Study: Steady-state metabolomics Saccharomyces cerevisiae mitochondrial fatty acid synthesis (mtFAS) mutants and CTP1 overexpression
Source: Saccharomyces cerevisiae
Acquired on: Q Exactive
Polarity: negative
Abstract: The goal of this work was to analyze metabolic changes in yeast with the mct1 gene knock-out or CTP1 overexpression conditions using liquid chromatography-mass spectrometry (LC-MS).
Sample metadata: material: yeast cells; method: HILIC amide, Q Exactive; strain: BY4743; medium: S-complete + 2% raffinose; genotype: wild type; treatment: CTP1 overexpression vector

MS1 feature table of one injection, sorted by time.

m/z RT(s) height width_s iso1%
122.036 656 3.4e6 1 -
90.010 656 3.4e6 1 -
121.052 656 3.3e6 1 -
488.162 657 7.9e6 1 -
83.025 658 3.5e6 1 -
664.118 658 1.4e7 1 23
696.144 658 7.5e6 1 28
131.047 659 5.2e6 1 -
146.053 659 3.3e6 2 -
91.030 660 1.0e7 1 -
132.057 660 9.4e6 2 -
120.057 660 8.1e6 2 -
171.068 660 6.8e6 2 -
157.052 660 6.2e6 2 -
83.025 660 6.1e6 2 -
131.036 660 5.6e6 1 -
134.036 660 5.3e6 1 -
107.037 660 5.1e6 1 -
105.046 660 5.0e6 2 -
121.052 660 4.4e6 2 -
159.068 660 4.2e6 2 -
144.057 660 4.2e6 2 -
148.052 660 3.9e6 1 -
90.010 660 3.9e6 1 -
124.052 660 3.9e6 2 -
122.036 660 3.8e6 2 -
116.026 660 3.5e6 2 -
107.025 660 3.5e6 2 -
163.063 660 3.4e6 2 -
183.971 661 1.4e7 1 -
101.025 661 7.5e6 3 -
304.013 661 6.6e6 6 -
115.921 661 5.6e6 1 -
303.029 661 4.6e6 5 -
147.043 661 4.1e6 2 -
71.014 661 3.6e6 2 -
98.025 661 6.0e6 2 -
230.067 661 4.6e6 2 -
114.056 661 4.4e6 2 -
382.100 661 1.2e7 3 20
186.077 661 8.9e6 3 -
315.081 662 1.1e7 3 19
664.118 662 8.5e6 1 -
696.144 662 6.6e6 1 32
349.019 662 4.6e6 3 -
142.088 662 3.9e6 1 -
331.055 662 3.9e6 3 13
131.047 662 1.2e7 3 -
113.036 662 5.4e6 2 -
91.030 663 8.8e6 3 -
120.057 663 7.6e6 2 -
145.052 663 6.8e6 2 -
157.052 663 6.5e6 2 -
171.068 663 6.1e6 2 -
107.037 663 5.4e6 2 -
134.036 663 5.3e6 3 -
131.037 663 5.3e6 2 -
105.046 663 5.2e6 2 -
121.052 663 5.2e6 2 -
159.068 663 4.1e6 2 -
136.052 663 4.0e6 3 -
163.063 663 3.9e6 2 -
90.010 663 3.8e6 2 -
144.057 663 3.7e6 3 -
146.036 663 3.4e6 2 -
116.026 663 3.3e6 2 -
147.068 663 3.3e6 2 -
103.060 663 1.0e7 2 -
122.036 663 3.6e6 3 -
306.076 664 1.4e7 6 11
131.046 664 1.8e7 1 -
114.020 664 1.0e7 1 6
71.014 664 5.6e6 1 -
147.043 664 3.6e6 2 -
72.009 664 3.5e6 1 -
95.025 665 3.4e6 2 -
357.035 666 4.7e6 5 -
71.014 666 7.5e6 2 -
91.030 666 5.4e6 2 -
186.077 666 5.2e6 2 -
120.057 666 4.7e6 2 -
171.068 666 3.5e6 2 -
454.193 666 4.9e6 1 -
112.938 666 4.7e6 3 -
246.043 667 5.5e6 2 -
83.025 667 5.4e6 2 -
134.035 668 4.3e6 3 -
343.019 669 8.9e6 2 -
344.017 669 8.5e6 2 -
336.001 669 4.5e6 4 -
440.177 669 4.3e6 4 -
358.032 669 4.0e6 4 -
321.985 669 3.8e6 2 -
301.065 669 3.5e6 5 12
365.051 669 3.3e6 2 -
83.025 670 5.9e6 2 -
91.030 671 5.6e6 3 -
287.049 671 3.6e6 6 10
71.014 671 1.0e7 6 -
88.043 671 6.9e6 2 -
89.044 671 4.3e6 6 14
113.036 672 1.9e7 4 -
74.025 672 1.2e7 4 -
101.025 672 5.7e6 2 -
72.009 672 5.6e6 6 -
158.010 672 4.8e6 2 -
129.020 672 4.1e6 2 -
95.025 673 5.0e6 6 -
158.010 675 1.1e7 1 -
145.062 675 9.3e6 2 -
74.025 675 9.2e6 2 -
88.043 675 6.7e6 1 -
129.020 675 6.5e6 1 -
85.030 675 5.7e6 1 -
72.009 675 4.5e6 2 -
173.009 675 3.3e6 1 -
71.014 675 5.3e6 2 -
83.025 676 7.1e6 1 -
102.056 676 1.7e7 2 5
113.036 676 1.4e7 2 -
74.025 676 8.0e6 2 -
91.030 676 7.8e6 1 -
343.019 676 6.1e6 3 -
130.088 676 6.0e6 13 -
344.017 676 5.2e6 3 -
120.057 676 5.2e6 1 -
365.051 676 5.0e6 3 -
95.025 676 4.8e6 2 -
145.052 676 4.6e6 1 -
171.068 676 4.6e6 2 -
131.037 676 4.5e6 1 -
157.052 676 4.4e6 1 -
105.046 676 3.9e6 1 -
107.037 676 3.8e6 1 -
366.048 676 3.6e6 3 -
122.036 676 3.4e6 1 -
145.062 677 7.5e6 2 6
71.014 677 6.9e6 2 -
157.026 677 5.4e6 1 -
72.009 677 3.9e6 4 -
158.010 677 9.0e6 2 9
101.025 677 5.7e6 2 -
129.020 677 3.9e6 1 -
88.043 678 8.5e6 2 4
274.961 678 5.3e6 1 -
89.044 678 3.4e6 2 -
120.057 678 3.8e6 2 -
148.052 678 3.5e6 2 -
98.025 679 5.6e6 1 -
91.030 679 6.8e6 2 -
83.025 679 5.4e6 2 -
122.036 679 3.5e6 1 -
242.080 679 2.0e7 1 -
113.036 679 1.1e7 2 -
158.010 679 1.1e7 2 -
316.116 679 6.8e6 2 8
365.051 679 6.1e6 1 -
157.026 679 5.4e6 3 -
389.133 679 4.7e6 2 13
129.020 679 4.4e6 2 -
274.961 679 4.0e6 1 -
366.048 679 3.7e6 1 -
85.030 679 3.4e6 2 -
134.035 680 5.0e6 2 -
91.030 682 4.6e6 2 -
114.020 682 1.7e7 2 5
158.010 682 1.3e7 2 5
129.020 682 8.1e6 1 -
71.014 682 7.0e6 2 3
157.026 682 5.5e6 2 -
274.961 682 5.0e6 3 11
85.030 682 4.8e6 1 -
145.062 682 4.6e6 2 8
173.009 682 3.7e6 2 -
98.025 683 6.7e6 3 -
155.066 683 3.4e6 2 -
83.025 683 6.6e6 1 -
145.052 683 3.9e6 1 -
131.046 684 9.5e6 1 -
91.030 685 1.1e7 1 -
83.025 685 7.5e6 1 -
120.057 685 7.1e6 1 -
171.068 685 6.9e6 1 8
145.052 685 6.3e6 1 -
148.052 685 6.2e6 1 10
131.037 685 5.8e6 1 -
157.052 685 5.4e6 1 -
105.046 685 5.4e6 1 -
107.037 685 4.7e6 1 -
389.133 685 4.3e6 3 13
159.068 685 4.3e6 1 7
299.101 685 4.2e6 2 13
136.052 685 4.1e6 2 7
124.052 685 3.8e6 2 -
116.026 685 3.7e6 1 -
144.057 685 3.7e6 1 -
122.036 685 3.5e6 3 -
92.026 685 3.4e6 1 -
121.052 685 3.4e6 1 -
90.010 685 3.4e6 1 -
